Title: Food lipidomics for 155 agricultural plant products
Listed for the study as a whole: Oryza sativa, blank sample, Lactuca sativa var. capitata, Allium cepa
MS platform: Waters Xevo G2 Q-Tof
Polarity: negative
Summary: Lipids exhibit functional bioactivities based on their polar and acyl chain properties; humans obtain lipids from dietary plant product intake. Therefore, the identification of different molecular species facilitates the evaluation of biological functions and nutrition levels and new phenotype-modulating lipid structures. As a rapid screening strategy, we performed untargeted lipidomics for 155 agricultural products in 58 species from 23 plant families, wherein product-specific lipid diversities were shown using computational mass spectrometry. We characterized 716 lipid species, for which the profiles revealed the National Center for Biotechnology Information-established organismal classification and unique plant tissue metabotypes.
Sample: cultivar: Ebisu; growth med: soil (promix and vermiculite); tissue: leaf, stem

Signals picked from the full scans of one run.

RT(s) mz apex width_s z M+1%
9 132.870 8.8e2 2 - -
13 176.843 1.4e3 5 - -
15 623.160 5.0e3 7 1 28
15 723.250 1.5e3 4 - -
15 325.095 9.6e2 4 - -
16 447.149 1.0e4 5 1 21
16 709.232 5.3e3 4 1 46
16 521.166 1.5e3 5 - -
16 275.103 1.4e3 5 - -
16 128.960 1.1e3 3 - -
16 461.165 2.8e3 5 - -
16 179.055 1.8e3 6 - -
16 491.124 1.3e3 5 - -
17 142.998 8.6e3 5 - -
17 112.987 4.5e3 5 - -
17 129.020 1.5e3 5 - -
17 219.050 1.0e3 6 - -
17 433.211 9.8e2 6 - -
17 111.008 9.2e2 6 - -
17 575.166 8.5e2 5 - -
18 173.008 1.4e4 5 1 11
18 133.051 5.8e3 5 - -
18 593.148 4.0e3 7 1 32
18 145.013 1.2e3 5 - -
18 175.022 1.2e3 4 - -
19 447.094 2.5e3 7 1 15
19 147.066 2.1e3 4 - -
19 347.027 1.0e3 6 - -
20 609.145 4.0e3 7 1 30
20 463.088 1.1e3 8 1 45
21 178.842 2.0e3 6 - -
21 176.843 1.4e3 5 - -
22 765.366 1.0e3 7 - -
24 180.923 1.5e3 3 - -
24 182.920 1.4e3 3 - -
24 206.971 9.6e2 3 - -
25 132.868 1.3e3 4 - -
25 146.939 8.7e2 2 - -
25 134.865 1.2e3 3 - -
25 210.947 8.8e2 1 - -
27 210.951 9.3e2 1 - -
31 210.946 1.1e3 3 - -
31 180.837 9.2e2 3 - -
34 176.842 1.3e3 2 - -
34 178.843 1.8e3 4 - -
39 109.038 9.8e2 2 - -
50 210.950 8.4e2 5 - -
57 180.840 9.9e2 10 - -
61 180.841 1.0e3 7 - -
63 162.837 1.0e3 1 - -
65 134.866 9.0e2 3 - -
66 219.845 1.0e3 3 - -
67 178.840 1.9e3 6 - -
72 279.164 1.1e3 6 - -
72 219.842 8.7e2 3 - -
73 109.039 9.3e2 1 - -
80 334.236 1.5e3 3 - -
82 334.239 2.1e3 3 - -
83 474.262 9.5e2 5 - -
86 187.862 8.5e2 1 - -
87 293.179 8.9e2 3 - -
88 109.042 1.2e3 2 - -
89 513.306 1.3e3 6 1 44
90 549.283 1.3e3 4 - -
90 559.312 4.5e3 5 1 34
90 318.245 2.2e3 4 - -
90 325.183 9.7e2 5 - -
91 180.841 1.2e3 15 - -
92 176.844 1.5e3 15 - -
102 180.840 1.0e3 18 - -
105 339.202 9.1e2 4 - -
106 160.841 1.1e3 6 - -
108 485.281 8.0e4 4 1 35
108 199.170 1.4e4 5 - -
112 176.841 1.4e3 3 - -
113 219.845 1.0e3 9 - -
113 362.271 1.5e3 4 - -
114 540.332 1.2e3 5 1 29
114 452.278 3.6e3 4 1 31
115 176.837 1.0e3 3 - -
116 180.839 1.2e3 11 - -
118 176.843 1.5e3 28 - -
119 109.041 9.3e2 6 - -
122 346.276 2.1e3 4 - -
123 396.289 1.9e3 2 1 35
124 160.840 8.7e2 2 - -
125 109.040 8.8e2 3 - -
125 396.288 1.6e3 1 - -
129 493.292 2.0e3 4 1 26
130 610.372 1.2e4 5 1 38
130 550.354 1.1e3 5 1 31
132 414.302 8.9e2 3 - -
137 197.806 1.1e3 4 - -
140 398.306 2.5e3 3 1 33
142 277.217 4.8e4 4 1 18
142 227.201 4.4e3 3 1 20
142 176.842 2.1e3 5 - -
142 180.839 1.7e3 4 - -
142 423.147 1.2e3 3 - -
143 178.841 3.9e3 5 - -
143 440.057 1.5e3 3 - -
143 219.846 1.2e3 7 - -
144 782.457 1.6e3 4 1 55
144 636.391 1.1e3 4 - -
145 645.416 4.6e3 4 1 37
147 109.040 1.3e3 3 - -
148 636.422 2.6e3 3 1 34
150 253.215 1.0e3 2 - -
150 416.318 3.6e3 3 1 31
150 746.459 2.1e3 4 - -
151 374.307 2.9e3 3 - -
151 746.471 2.0e3 1 - -
151 652.419 1.3e3 4 - -
152 653.420 9.4e2 2 1 21
153 646.423 1.0e3 4 - -
155 634.410 1.9e3 4 - -
155 634.402 1.7e3 4 - -
156 197.808 9.0e2 10 - -
157 400.321 7.7e3 3 1 26
160 279.233 1.1e4 4 1 21
161 645.418 1.2e3 3 - -
161 109.039 8.6e2 6 - -
162 1003.546 1.0e3 3 - -
162 219.846 9.6e2 13 - -
162 1005.525 9.3e2 2 - -
162 968.568 1.4e3 3 1 32
162 1013.571 1.2e3 4 1 75
162 997.571 1.4e3 5 - -
163 967.565 1.8e3 4 - -
163 951.562 1.1e3 4 - -
164 195.812 9.0e2 12 - -
165 465.300 9.9e2 2 - -
167 760.476 4.8e3 3 1 45
168 109.041 1.3e3 3 - -
170 197.808 1.5e3 13 - -
170 195.811 1.2e3 4 - -
171 944.587 1.5e3 6 1 56
172 219.845 1.3e3 7 - -
173 255.232 1.3e4 3 1 16
174 856.534 7.7e3 4 1 54
174 840.537 1.5e3 4 1 68
176 868.510 1.4e3 3 - -
176 851.517 3.8e3 4 - -
176 805.510 2.6e3 4 1 63
176 841.488 2.5e3 4 1 55
176 774.490 1.5e3 4 - -
176 789.514 1.8e3 5 1 38
176 787.502 1.2e3 3 - -
177 852.513 3.4e3 4 1 50
177 903.487 8.8e2 4 - -
177 835.523 6.2e3 4 1 42
177 402.339 1.4e3 4 - -
177 887.485 1.1e3 3 1 38
178 825.494 2.8e3 5 1 64
178 617.409 1.8e3 5 - -
179 281.249 1.6e4 3 1 23
180 221.842 8.7e2 6 - -
182 669.447 1.0e3 3 - -
183 870.549 1.5e3 4 1 51
184 197.808 1.4e3 8 - -
184 219.842 9.4e2 2 - -
185 858.549 3.1e3 4 - -
185 859.554 1.7e3 4 - -
186 195.811 9.6e2 11 - -
186 811.484 8.6e2 2 - -
188 619.420 1.7e4 4 1 39
188 734.476 9.0e3 4 1 38
188 609.391 3.7e3 4 1 38
189 835.535 1.9e3 4 - -
190 822.532 1.0e3 4 - -
191 837.482 1.3e5 4 1 49
191 936.452 1.1e3 5 - -
193 834.551 1.2e4 5 1 55
193 853.486 8.6e3 5 1 44
193 607.422 3.4e3 4 - -
193 787.466 2.1e3 6 1 32
194 818.554 1.7e3 7 1 51
195 953.546 2.7e3 4 1 31
195 764.459 1.1e3 4 - -
195 753.456 8.7e2 3 - -
196 619.422 2.0e4 5 1 40
196 609.392 4.1e3 5 1 56
196 803.475 1.3e3 3 1 80
197 813.485 5.5e3 4 - -
198 829.491 1.4e3 4 - -
199 736.492 5.2e3 5 1 40
199 765.473 8.7e3 4 1 40
199 633.439 1.2e3 5 - -
200 283.264 4.9e3 5 - -
200 1098.629 1.1e3 5 - -
200 715.456 9.4e2 2 - -
201 621.437 4.1e4 5 1 38
201 611.408 7.6e3 5 1 34
201 1143.631 4.7e3 4 1 75
202 801.483 3.3e3 4 - -
202 848.564 2.9e3 5 1 35
202 968.571 2.2e3 5 - -
202 842.506 2.0e3 4 - -
203 839.499 3.2e4 5 1 48
203 818.491 1.3e3 4 - -
204 855.504 4.8e3 5 1 50
205 813.483 3.5e3 3 - -
205 789.479 1.5e3 5 - -
206 816.538 3.9e3 2 - -
206 955.566 2.7e3 4 1 45
206 814.498 1.3e3 4 - -
206 669.452 1.2e3 11 1 37
206 635.452 9.2e2 3 - -
206 805.490 2.4e3 2 1 52
206 789.491 9.0e2 4 - -
207 691.451 9.1e2 4 - -
207 865.516 4.0e3 3 1 51
207 829.492 2.2e3 3 - -
207 180.837 1.6e3 2 - -
207 808.508 1.2e3 8 - -
207 705.452 1.6e4 4 1 40
207 800.546 2.4e3 4 1 40
207 720.477 1.0e3 8 - -
211 981.580 2.7e5 8 1 58
211 815.499 2.1e5 7 1 49
211 935.575 2.4e4 7 1 61
211 995.599 7.7e3 7 1 57
211 819.511 3.4e3 7 1 16
213 741.473 6.2e4 7 1 47
213 831.504 4.8e4 9 1 46
213 843.515 1.1e3 7 - -
215 858.527 8.8e2 11 - -
216 822.532 8.2e4 6 1 50
216 957.583 5.6e3 6 - -
216 1512.005 1.6e3 6 - -
216 762.510 1.3e3 6 - -
216 836.542 1.2e3 5 - -
217 743.489 9.0e4 5 1 47
217 734.479 4.0e4 6 1 47
217 1487.980 1.1e4 6 1 81
217 1478.974 1.8e3 8 - -
217 1490.987 1.5e3 10 - -
217 807.521 1.4e3 6 - -
219 707.468 6.8e3 5 - -
221 983.597 1.6e4 6 1 59
221 817.517 1.4e4 7 - -
221 793.513 2.7e3 9 1 47
221 765.521 2.1e3 7 - -
221 937.592 1.9e3 6 - -
223 798.533 2.2e3 10 - -
223 681.455 2.0e3 11 1 58
223 799.524 1.1e3 16 - -
225 748.510 1.7e3 16 - -
225 1519.018 1.5e3 11 - -
227 819.524 8.7e5 8 1 49
227 758.541 7.9e4 8 1 50
227 1595.049 1.5e4 8 - -
227 773.520 1.5e4 10 - -
227 834.541 1.1e4 10 - -
227 836.517 8.7e3 8 - -
227 809.496 5.3e3 8 - -
227 775.526 4.0e3 10 - -
227 277.217 3.2e3 12 - -
228 683.463 2.7e4 10 1 45
228 736.490 1.6e4 6 1 48
228 824.542 1.5e4 10 1 49
228 843.528 1.5e4 8 - -
228 1459.007 6.1e3 6 - -
228 1521.023 3.9e3 8 - -
228 845.528 2.2e3 12 - -
228 1009.601 1.7e3 6 - -
228 1599.058 1.4e3 10 - -
230 959.591 9.6e4 6 - -
230 1439.973 2.2e4 8 - -
230 961.599 1.9e4 6 - -
230 914.590 3.9e3 6 - -
230 1494.007 3.6e3 8 - -
230 973.607 3.0e3 6 - -
230 1496.020 2.2e3 8 - -
232 719.483 6.6e4 8 1 46
232 1465.988 2.8e3 6 1 87
232 797.535 2.2e3 10 - -
232 1471.013 1.5e3 10 - -
232 710.480 1.1e3 14 - -
234 745.501 3.5e4 8 1 44
237 800.541 8.7e4 8 1 51
237 721.500 6.6e4 12 1 43
237 1468.014 4.4e3 13 - -
237 1444.000 2.0e3 10 1 103
237 1558.087 1.1e3 8 - -
237 1479.048 8.6e2 12 - -
238 712.490 1.2e5 8 1 47
238 821.539 2.5e4 8 1 53
238 1426.981 3.7e3 6 1 75
238 1490.031 3.4e3 10 - -
238 383.352 3.3e3 12 - -
238 1499.040 2.8e3 8 - -
238 1470.031 1.9e3 8 - -
238 1462.042 9.5e2 14 - -
240 747.515 3.0e4 9 1 44
240 826.557 9.7e3 10 1 49
240 685.479 7.0e3 11 1 34
242 738.506 7.8e3 7 1 54
242 733.499 1.4e3 8 - -
242 861.556 1.0e3 7 - -
244 962.615 3.5e3 6 - -
244 659.466 2.9e3 11 1 44
246 847.557 5.5e3 4 1 53
246 688.490 1.8e3 8 - -
246 776.543 2.5e3 8 - -
246 176.845 1.6e3 17 - -
246 871.552 1.5e3 8 - -
247 735.513 1.9e3 7 - -
247 773.533 1.3e3 4 1 33
247 872.567 1.2e3 9 1 42
248 797.539 6.5e4 5 1 50
248 787.511 1.1e4 7 1 32
248 814.532 1.1e4 7 1 49
248 835.559 2.3e3 11 - -
248 711.495 2.2e3 8 - -
248 1556.095 2.0e3 9 - -
250 787.516 4.0e3 9 - -
250 1467.044 3.9e3 7 1 75
250 726.506 8.6e2 7 - -
251 714.506 4.7e4 8 1 46
251 747.515 3.1e4 8 1 42
251 802.557 2.7e4 11 1 54
251 1500.056 2.9e3 12 1 72
251 1473.060 1.6e3 5 - -
251 1464.017 1.3e3 13 1 123
251 1527.074 1.2e3 8 - -
251 661.485 1.1e3 10 - -
251 949.497 9.6e2 8 - -
253 823.556 1.5e4 6 1 53
253 987.623 1.1e4 6 1 62
253 1494.065 1.6e3 8 - -
255 813.529 3.8e3 7 - -
255 840.550 3.2e3 6 1 30
255 687.497 1.2e3 7 - -
255 842.570 1.2e3 9 - -
255 949.571 1.0e3 5 - -
256 967.506 1.3e3 6 - -
256 687.489 1.0e3 11 - -
257 749.533 3.7e4 6 1 50
257 849.571 1.5e3 7 1 62
257 963.623 1.5e3 4 - -
257 819.545 9.4e2 9 1 66
257 1507.098 9.0e2 8 1 52
259 180.840 1.2e3 14 - -
259 178.842 3.0e3 16 - -
259 176.843 1.9e3 27 - -
259 818.540 9.9e2 6 - -
261 740.523 1.8e4 6 1 45
262 828.574 2.4e4 8 1 55
262 789.525 1.6e3 6 1 46
262 782.535 1.5e3 6 - -
262 713.505 1.2e3 11 - -
262 799.554 5.8e3 5 - -
262 411.386 5.7e3 7 - -
262 800.556 5.2e3 3 - -
265 1319.891 1.4e3 5 - -
266 990.538 2.5e3 9 - -
266 1003.476 2.3e3 5 1 97
266 931.481 1.5e3 5 - -
266 932.498 1.3e3 8 - -
266 1097.388 1.0e3 5 - -
267 951.512 3.9e5 7 1 74
267 965.527 1.0e4 6 1 79
267 968.517 4.1e3 10 1 66
267 716.527 2.2e3 6 1 42
267 942.489 1.8e3 9 - -
267 1095.389 1.0e3 6 - -
268 968.505 4.3e3 10 1 63
268 969.505 3.9e3 8 1 47
268 197.808 1.6e3 6 - -
268 195.809 1.1e3 6 - -
270 1066.503 1.4e3 8 1 43
270 1065.478 1.1e3 7 - -
271 991.530 2.0e3 6 1 45
271 989.540 2.0e3 9 - -
271 943.486 1.5e3 5 - -
271 1019.510 1.4e3 6 1 57
272 804.576 4.6e3 12 1 39
272 805.576 2.2e3 16 1 34
273 825.573 1.3e4 4 1 51
273 815.543 3.6e3 6 1 44
274 842.565 2.1e3 5 1 61
274 1011.531 1.2e3 6 1 78
274 922.640 1.1e3 5 1 45
274 689.520 8.6e2 4 - -
275 742.537 5.7e3 6 1 45
275 1015.654 1.5e3 5 1 52
276 742.542 5.8e3 6 1 45
277 830.591 1.2e4 7 1 50
277 842.584 1.0e3 5 - -
277 822.542 8.4e2 5 - -
278 505.427 1.5e3 6 1 34
278 933.503 1.3e3 4 1 46
279 820.564 1.1e3 8 1 49
280 581.527 2.8e3 4 - -
280 367.358 2.2e3 4 1 30
280 800.543 1.7e3 12 - -
280 801.565 1.5e3 4 - -
280 109.041 1.0e3 7 - -
282 1004.493 9.6e2 6 - -
